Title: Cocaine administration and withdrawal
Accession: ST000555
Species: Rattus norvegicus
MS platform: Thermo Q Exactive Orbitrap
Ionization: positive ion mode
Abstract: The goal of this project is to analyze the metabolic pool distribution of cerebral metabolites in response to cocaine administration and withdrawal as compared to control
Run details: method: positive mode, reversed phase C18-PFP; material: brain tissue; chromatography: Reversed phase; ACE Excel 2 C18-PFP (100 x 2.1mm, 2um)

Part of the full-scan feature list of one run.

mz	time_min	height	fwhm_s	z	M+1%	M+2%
547.2	3.27	3.6e4	2	-	-	-
852.0	3.27	2.9e4	2	-	-	-
716.2	3.27	2.9e4	5	-	-	-
705.1	3.27	2.8e4	5	-	-	-
744.0	3.28	9.4e4	2	-	-	-
811.4	3.28	4.9e4	4	1	50	-
649.4	3.28	4.1e4	3	-	-	-
569.5	3.28	3.2e4	2	1	50	-
463.4	3.28	2.9e4	2	-	-	-
540.7	3.28	2.8e4	5	-	-	-
245.2	3.28	6.0e4	2	-	-	-
462.4	3.28	4.0e4	2	-	-	-
913.7	3.28	3.5e4	4	-	-	-
752.8	3.29	1.2e5	3	-	-	-
754.2	3.29	6.5e4	3	-	-	-
769.6	3.29	6.2e4	2	-	-	-
762.1	3.29	4.1e4	2	-	-	-
945.6	3.29	3.2e4	2	-	-	-
141.2	3.29	3.2e4	11	-	-	-
831.6	3.29	3.0e4	3	-	-	-
779.5	3.29	2.9e4	3	1	54	-
918.1	3.29	2.9e4	3	-	-	-
753.5	3.30	1.0e5	5	-	-	-
769.0	3.30	9.9e4	3	-	-	-
800.6	3.30	4.4e4	4	-	-	-
262.1	3.30	3.0e4	4	-	-	-
694.4	3.30	3.0e4	2	-	-	-
782.3	3.30	8.2e4	3	1	36	-
807.8	3.30	4.8e4	5	-	-	-
895.0	3.30	4.3e4	2	-	-	-
799.8	3.30	4.2e4	3	-	-	-
914.3	3.30	3.8e4	3	-	-	-
301.1	3.30	3.6e4	3	-	-	-
671.4	3.30	3.5e4	4	-	-	-
768.4	3.30	3.4e4	12	-	-	-
852.8	3.30	2.8e4	7	-	-	-
648.5	3.31	4.5e4	2	-	-	-
707.1	3.31	4.2e4	4	-	-	-
814.3	3.31	3.8e4	5	-	-	-
804.4	3.31	3.3e4	5	-	-	-
646.4	3.31	2.9e4	4	-	-	-
846.4	3.32	1.0e5	2	-	-	-
702.7	3.32	7.8e4	4	-	-	-
818.7	3.32	4.7e4	3	-	-	-
280.2	3.32	3.6e4	3	-	-	-
677.6	3.32	3.5e4	4	1	67	-
707.6	3.32	3.5e4	5	1	69	-
796.3	3.32	3.2e4	2	-	-	-
843.8	3.32	3.0e4	1	-	-	-
822.7	3.32	2.9e4	7	-	-	-
197.0	3.33	9.7e4	5	-	-	-
214.0	3.33	9.5e4	5	-	-	-
788.9	3.33	8.0e4	3	-	-	-
793.9	3.33	4.6e4	4	-	-	-
682.3	3.33	4.3e4	2	-	-	-
677.1	3.33	3.7e4	4	-	-	-
703.4	3.33	3.7e4	3	-	-	-
683.3	3.33	3.2e4	3	-	-	-
863.3	3.33	3.2e4	9	-	-	-
725.8	3.33	3.1e4	7	-	-	-
350.2	3.33	3.0e4	3	-	-	-
303.1	3.33	2.8e4	4	-	-	-
904.4	3.33	2.8e4	7	-	-	-
803.7	3.33	7.6e4	3	-	-	-
802.3	3.33	6.7e4	3	1	61	-
813.7	3.33	6.2e4	5	-	-	-
859.5	3.33	5.5e4	3	1	59	26
924.2	3.33	4.7e4	2	-	-	-
789.3	3.33	4.5e4	4	-	-	-
835.3	3.33	4.3e4	5	-	-	-
175.1	3.33	3.8e4	20	-	-	-
265.2	3.33	3.1e4	3	-	-	-
702.2	3.33	3.0e4	3	-	-	-
839.7	3.34	6.7e4	2	-	-	-
802.7	3.34	5.6e4	4	-	-	-
788.2	3.34	5.4e4	3	-	-	-
852.1	3.34	3.3e4	3	-	-	-
679.7	3.34	2.8e4	4	-	-	-
878.3	3.34	2.8e4	6	-	-	-
760.4	3.35	1.0e5	1	1	64	28
895.9	3.35	6.3e4	3	1	76	-
877.8	3.35	5.2e4	3	-	-	-
948.4	3.35	4.6e4	3	1	88	-
897.5	3.35	4.1e4	4	-	-	-
893.6	3.35	3.5e4	6	-	-	-
681.8	3.35	3.2e4	4	-	-	-
790.9	3.36	5.5e4	3	1	62	-
315.6	3.36	3.2e4	2	-	-	-
756.7	3.36	1.1e5	4	1	49	-
313.2	3.36	1.1e5	2	-	-	-
838.0	3.36	6.9e4	3	-	-	-
656.2	3.36	4.5e4	3	-	-	-
828.2	3.36	3.8e4	4	-	-	-
966.6	3.37	3.0e4	3	-	-	-
184.2	3.38	1.2e5	3	-	-	-
898.7	3.38	3.4e4	4	-	-	-
292.2	3.38	3.3e4	3	-	-	-
643.5	3.38	3.0e4	10	-	-	-
983.4	3.38	2.8e4	4	-	-	-
95.2	3.38	7.1e4	3	-	-	-
644.4	3.38	4.4e4	3	-	-	-
245.2	3.38	4.2e4	2	-	-	-
849.6	3.38	4.0e4	2	-	-	-
847.2	3.38	3.7e4	4	-	-	-
885.1	3.38	3.6e4	3	-	-	-
739.8	3.38	3.3e4	5	-	-	-
244.1	3.38	2.9e4	4	-	-	-
741.2	3.38	2.8e4	3	-	-	-
882.2	3.39	9.0e4	3	-	-	-
881.4	3.39	7.3e4	4	1	61	-
187.0	3.39	7.0e4	21	-	-	-
213.0	3.39	5.3e4	16	-	-	-
996.8	3.39	4.0e4	3	-	-	-
923.0	3.39	3.8e4	4	-	-	-
953.3	3.39	3.1e4	5	-	-	-
263.9	3.40	1.1e5	3	-	-	-
956.1	3.40	5.1e4	2	-	-	-
355.2	3.40	4.0e4	3	-	-	-
941.5	3.40	3.9e4	4	-	-	-
377.2	3.40	3.9e4	3	-	-	-
945.4	3.40	3.5e4	3	1	73	-
359.1	3.40	3.0e4	3	-	-	-
947.5	3.40	2.8e4	9	-	-	-
469.2	3.40	7.5e4	3	-	-	-
931.2	3.40	6.9e4	2	1	44	-
698.7	3.40	6.8e4	3	-	-	-
918.6	3.40	6.3e4	3	1	44	-
911.8	3.40	5.9e4	4	-	-	-
372.3	3.40	4.8e4	3	-	-	-
876.8	3.40	4.0e4	7	-	-	-
940.1	3.40	3.6e4	4	-	-	-
888.1	3.40	3.6e4	3	-	-	-
885.7	3.40	3.3e4	9	-	-	-
994.6	3.40	3.0e4	7	-	-	-
934.1	3.40	2.8e4	3	-	-	-
875.6	3.40	2.8e4	6	-	-	-
475.4	3.41	1.2e5	2	1	29	-
696.7	3.41	1.0e5	4	-	-	-
886.7	3.41	5.6e4	2	-	-	-
173.0	3.41	5.4e4	27	-	-	-
911.2	3.41	4.1e4	3	-	-	-
954.1	3.41	3.7e4	10	-	-	-
928.9	3.41	3.7e4	5	-	-	-
740.9	3.41	3.2e4	2	1	60	-
720.1	3.41	3.1e4	4	-	-	-
934.7	3.41	3.0e4	6	-	-	-
904.7	3.41	2.9e4	3	-	-	-
638.0	3.41	2.9e4	5	-	-	-
968.8	3.41	2.9e4	4	-	-	-
895.1	3.41	2.8e4	3	-	-	-
130.2	3.42	1.2e5	2	-	-	-
729.8	3.42	6.8e4	3	-	-	-
208.1	3.42	5.1e4	4	-	-	-
891.8	3.42	4.6e4	2	1	56	-
912.0	3.42	4.6e4	4	-	-	-
873.2	3.42	4.1e4	3	-	-	-
700.3	3.42	3.6e4	3	-	-	-
719.6	3.42	3.6e4	5	-	-	-
701.3	3.42	3.3e4	2	-	-	-
131.2	3.42	3.2e4	45	-	-	-
715.3	3.42	3.1e4	4	-	-	-
876.3	3.42	3.1e4	2	-	-	-
930.6	3.42	3.0e4	8	-	-	-
725.6	3.42	6.1e4	3	-	-	-
751.5	3.42	4.0e4	5	1	41	-
781.5	3.42	3.8e4	5	-	-	-
689.2	3.42	3.4e4	5	-	-	-
935.7	3.42	2.8e4	3	1	77	-
258.2	3.43	4.0e4	3	-	-	-
736.9	3.43	3.4e4	3	-	-	-
976.4	3.43	3.2e4	4	-	-	-
166.1	3.44	1.0e5	3	-	-	-
449.7	3.44	6.4e4	3	-	-	-
884.9	3.44	6.3e4	3	-	-	-
425.2	3.44	4.7e4	3	-	-	-
746.6	3.44	4.3e4	4	-	-	-
764.6	3.44	4.0e4	2	-	-	-
450.7	3.44	3.7e4	3	-	-	-
747.9	3.44	3.3e4	3	-	-	-
690.2	3.44	2.9e4	4	-	-	-
335.2	3.45	8.9e4	2	-	-	-
447.0	3.45	8.1e4	4	-	-	-
919.3	3.45	6.8e4	4	-	-	-
726.4	3.45	5.4e4	2	1	70	-
760.5	3.45	5.1e4	3	-	-	-
447.9	3.45	5.0e4	3	-	-	-
852.7	3.45	4.7e4	3	1	38	-
753.7	3.45	4.1e4	3	-	-	-
424.2	3.45	4.1e4	4	-	-	-
873.6	3.45	4.0e4	2	-	-	-
763.6	3.45	4.0e4	3	-	-	-
758.2	3.45	3.3e4	8	-	-	-
602.8	3.45	1.1e5	2	-	-	-
604.9	3.45	1.0e5	3	-	-	-
448.8	3.45	1.0e5	3	-	-	-
593.1	3.45	7.6e4	3	-	-	-
331.0	3.45	6.9e4	3	-	-	-
605.9	3.45	6.7e4	3	-	-	-
765.5	3.45	6.5e4	3	1	64	-
775.9	3.45	6.4e4	2	-	-	-
759.8	3.45	6.2e4	3	-	-	-
606.9	3.45	6.0e4	3	-	-	-
883.6	3.45	6.0e4	4	-	-	-
842.6	3.45	5.8e4	3	-	-	-
632.6	3.45	5.8e4	3	-	-	-
805.8	3.45	5.8e4	3	-	-	-
778.0	3.45	5.7e4	2	-	-	-
358.8	3.45	5.6e4	3	-	-	-
316.0	3.45	5.5e4	2	1	35	-
270.2	3.45	5.3e4	3	-	-	-
314.3	3.45	5.3e4	4	-	-	-
579.1	3.45	5.2e4	2	-	-	-
796.8	3.45	5.1e4	3	1	75	-
607.8	3.45	5.1e4	3	1	59	-
415.2	3.45	5.0e4	3	-	-	-
825.8	3.45	4.8e4	3	-	-	-
757.5	3.45	4.7e4	4	-	-	-
744.3	3.45	4.6e4	3	1	62	-
580.1	3.45	4.2e4	3	-	-	-
600.9	3.45	4.2e4	3	-	-	-
713.4	3.45	4.1e4	3	-	-	-
773.5	3.45	4.0e4	3	1	49	-
833.4	3.45	4.0e4	3	-	-	-
733.3	3.45	4.0e4	2	-	-	-
704.5	3.45	4.0e4	2	-	-	-
437.9	3.45	3.9e4	3	-	-	-
959.5	3.45	3.8e4	4	1	57	-
939.4	3.45	3.8e4	6	-	-	-
866.9	3.45	3.8e4	2	-	-	-
734.2	3.45	3.7e4	3	1	73	-
241.1	3.45	3.7e4	3	-	-	-
719.1	3.45	3.6e4	5	-	-	-
952.4	3.45	3.4e4	4	-	-	-
592.1	3.45	3.3e4	3	-	-	-
914.9	3.45	3.3e4	3	-	-	-
581.1	3.45	3.2e4	3	-	-	-
808.0	3.45	3.1e4	1	-	-	-
681.5	3.45	2.9e4	3	-	-	-
242.1	3.45	2.8e4	3	-	-	-
585.4	3.45	2.8e4	4	1	47	-
179.3	3.46	1.1e5	3	-	-	-
603.8	3.46	1.1e5	3	-	-	-
382.0	3.46	9.5e4	2	-	-	-
136.2	3.46	9.3e4	3	-	-	-
766.6	3.46	9.0e4	3	-	-	-
330.7	3.46	8.7e4	3	-	-	-
202.1	3.46	7.2e4	3	-	-	-
920.0	3.46	7.1e4	3	-	-	-
134.2	3.46	6.8e4	3	-	-	-
683.7	3.46	6.5e4	2	-	-	-
776.6	3.46	6.3e4	2	1	47	29
312.0	3.46	6.3e4	3	-	-	-
792.5	3.46	6.1e4	2	1	24	-
423.1	3.46	5.8e4	3	-	-	-
881.9	3.46	5.3e4	2	-	-	-
313.0	3.46	5.2e4	4	-	-	-
332.0	3.46	4.7e4	3	-	-	-
794.6	3.46	4.7e4	3	-	-	-
787.9	3.46	4.6e4	4	-	-	-
240.1	3.46	4.4e4	2	-	-	-
436.9	3.46	4.3e4	3	-	-	-
297.0	3.46	4.0e4	4	-	-	-
665.7	3.46	3.8e4	2	-	-	-
896.2	3.46	3.7e4	6	-	-	-
318.3	3.46	3.7e4	2	-	-	-
758.8	3.46	3.7e4	5	-	-	-
609.9	3.46	3.6e4	4	-	-	-
838.9	3.46	3.6e4	2	-	-	-
899.1	3.46	3.4e4	3	-	-	-
615.9	3.46	3.4e4	3	-	-	-
468.1	3.46	3.3e4	3	-	-	-
793.9	3.46	3.2e4	6	-	-	-
821.3	3.46	3.2e4	9	-	-	-
755.2	3.46	3.1e4	5	-	-	-
831.1	3.46	3.0e4	4	-	-	-
251.1	3.46	2.9e4	4	-	-	-
633.2	3.46	2.9e4	4	-	-	-
959.9	3.46	2.8e4	6	-	-	-
255.2	3.47	9.9e4	2	-	-	-
250.1	3.47	9.6e4	3	-	-	-
445.9	3.47	9.4e4	4	-	-	-
298.0	3.47	6.2e4	4	-	-	-
759.4	3.47	4.2e4	3	-	-	-
602.0	3.47	4.1e4	2	-	-	-
771.9	3.47	3.9e4	5	-	-	-
238.2	3.47	3.7e4	3	-	-	-
775.1	3.47	3.7e4	5	-	-	-
756.2	3.47	3.6e4	4	-	-	-
427.2	3.47	3.5e4	3	-	-	-
417.3	3.47	3.3e4	3	-	-	-
754.4	3.47	3.0e4	5	-	-	-
912.6	3.47	2.8e4	5	-	-	-
215.1	3.48	4.6e4	3	-	-	-
444.9	3.48	4.3e4	4	-	-	-
249.4	3.48	4.0e4	2	-	-	-
610.9	3.48	4.0e4	3	-	-	-
750.7	3.48	3.5e4	6	-	-	-
860.4	3.48	3.2e4	4	-	-	-
805.3	3.48	2.9e4	3	-	-	-
394.2	3.48	2.8e4	2	-	-	-
656.6	3.48	2.8e4	5	-	-	-
329.9	3.48	8.0e4	5	-	-	-
315.0	3.48	6.7e4	5	-	-	-
289.1	3.48	3.6e4	6	-	-	-
770.7	3.48	3.6e4	2	-	-	-
320.3	3.48	3.0e4	4	-	-	-
117.2	3.49	4.4e4	5	-	-	-
878.8	3.49	3.8e4	3	-	-	-
329.5	3.49	3.6e4	4	-	-	-
683.1	3.49	2.8e4	2	-	-	-
214.0	3.49	7.1e4	4	-	-	-
851.1	3.49	6.6e4	2	-	-	-
700.3	3.49	2.9e4	3	-	-	-
140.3	3.49	2.8e4	2	-	-	-
218.0	3.50	5.5e4	7	-	-	-
859.2	3.50	4.9e4	2	-	-	-
260.1	3.50	4.4e4	3	-	-	-
851.7	3.50	3.7e4	2	-	-	-
682.3	3.50	2.8e4	3	-	-	-
390.3	3.52	6.5e4	2	-	-	-
95.0	3.52	3.6e4	3	-	-	-
701.6	3.52	3.1e4	3	-	-	-
391.2	3.52	2.9e4	3	-	-	-
696.4	3.52	9.0e4	2	-	-	-
348.8	3.52	8.2e4	2	-	-	-
824.6	3.52	5.6e4	3	-	-	-
340.3	3.52	5.6e4	2	-	-	-
818.4	3.52	3.8e4	2	-	-	-
776.1	3.52	3.0e4	2	-	-	-
902.5	3.53	4.0e4	3	-	-	-
226.1	3.53	3.2e4	6	-	-	-
416.4	3.54	5.7e4	2	-	-	-
208.1	3.54	4.5e4	4	-	-	-
399.4	3.54	3.4e4	2	-	-	-
811.2	3.54	4.8e4	2	1	44	-
854.5	3.54	4.2e4	4	1	62	-
848.1	3.54	3.2e4	5	-	-	-
795.3	3.54	2.9e4	2	-	-	-
557.5	3.54	2.8e4	2	-	-	-
806.7	3.55	7.2e4	5	-	-	-
764.1	3.55	5.8e4	6	-	-	-
835.8	3.55	4.5e4	3	-	-	-
344.2	3.55	4.5e4	2	-	-	-
970.0	3.55	4.1e4	5	1	85	-
621.0	3.55	3.3e4	3	-	-	-
933.6	3.55	3.2e4	4	-	-	-
769.4	3.55	2.9e4	5	-	-	-
842.7	3.55	2.8e4	3	-	-	-
832.8	3.55	2.8e4	3	1	58	-
816.1	3.55	2.8e4	4	-	-	-
831.8	3.55	2.7e4	6	-	-	-
204.2	3.56	1.1e5	3	-	-	-
306.2	3.56	9.0e4	2	1	23	13
343.2	3.56	8.3e4	2	-	-	-
224.1	3.56	4.1e4	9	-	-	-
221.0	3.56	3.5e4	3	-	-	-
206.9	3.56	5.1e4	9	-	-	-
847.8	3.56	4.3e4	3	1	39	-
737.6	3.56	3.4e4	2	-	-	-
804.3	3.56	2.8e4	5	-	-	-
860.0	3.56	2.8e4	1	1	74	-
372.2	3.57	3.8e4	3	-	-	-
829.2	3.58	7.5e4	4	-	-	-
824.1	3.58	5.1e4	3	-	-	-
95.2	3.58	4.9e4	7	-	-	-
304.2	3.58	3.9e4	5	-	-	-
852.8	3.59	1.0e5	4	-	-	-
891.7	3.59	8.8e4	4	-	-	-
370.8	3.59	8.3e4	2	-	-	-
813.7	3.59	7.9e4	3	-	-	-
828.6	3.59	7.9e4	3	1	71	-
740.4	3.59	5.8e4	2	1	53	-
362.3	3.59	4.5e4	2	-	-	-
951.7	3.59	4.1e4	2	-	-	-
174.2	3.59	4.0e4	12	-	-	-
381.7	3.59	3.9e4	3	-	-	-
844.9	3.59	3.8e4	2	-	-	-
959.5	3.59	3.8e4	2	-	-	-
869.3	3.59	3.4e4	4	-	-	-
997.6	3.59	3.1e4	2	-	-	-
706.2	3.59	3.1e4	3	-	-	-
989.7	3.59	3.0e4	5	-	-	-
690.9	3.59	3.0e4	3	-	-	-
745.6	3.59	8.0e4	3	-	-	-
813.1	3.59	4.7e4	3	-	-	-
869.9	3.59	3.0e4	3	1	66	-
994.0	3.59	2.9e4	2	-	-	-
162.0	3.60	5.3e4	12	-	-	-
913.8	3.60	4.8e4	3	-	-	-
438.5	3.60	4.3e4	2	-	-	-
973.0	3.60	4.0e4	2	-	-	-
951.3	3.60	4.0e4	3	-	-	-
377.3	3.60	3.3e4	3	-	-	-
897.1	3.61	4.3e4	5	1	66	-
421.4	3.61	3.0e4	2	-	-	-
329.9	3.61	2.8e4	2	-	-	-
905.1	3.61	3.9e4	5	-	-	-
818.1	3.61	3.3e4	2	-	-	-
268.0	3.61	2.8e4	7	-	-	-
914.7	3.62	3.4e4	3	1	51	-
